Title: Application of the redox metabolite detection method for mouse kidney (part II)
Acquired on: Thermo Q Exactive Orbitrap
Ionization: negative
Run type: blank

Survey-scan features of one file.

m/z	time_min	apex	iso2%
254.926	17.56	2.6e4	-
297.917	17.56	2.6e4	-
121.041	17.58	4.4e4	-
234.932	17.58	3.4e4	-
354.905	17.58	2.6e4	-
93.018	17.58	2.6e4	-
240.888	17.58	2.5e4	-
154.015	17.61	2.8e4	-
292.916	17.61	2.6e4	-
434.844	17.61	2.5e4	-
188.954	17.63	5.7e4	-
141.092	17.63	3.7e4	-
220.147	17.63	3.3e4	-
221.182	17.63	3.2e4	-
143.035	17.63	2.6e4	-
128.997	17.66	3.6e4	-
227.072	17.66	3.0e4	-
185.118	17.66	2.7e4	-
287.879	17.66	2.4e4	-
157.909	17.68	4.2e4	-
234.886	17.68	4.0e4	-
113.024	17.68	3.4e4	-
297.153	17.68	2.8e4	-
297.917	17.68	2.8e4	-
156.954	17.68	2.6e4	-
370.894	17.68	2.4e4	-
238.128	17.68	2.4e4	-
88.040	17.71	4.1e4	-
276.926	17.71	3.3e4	-
197.958	17.71	3.1e4	-
330.860	17.71	2.5e4	-
352.895	17.73	4.2e4	-
147.030	17.73	3.7e4	-
158.976	17.73	3.5e4	-
115.004	17.73	3.4e4	-
111.045	17.73	3.1e4	-
150.938	17.73	3.0e4	-
371.067	17.73	2.9e4	-
141.056	17.73	2.6e4	-
116.080	17.73	2.5e4	-
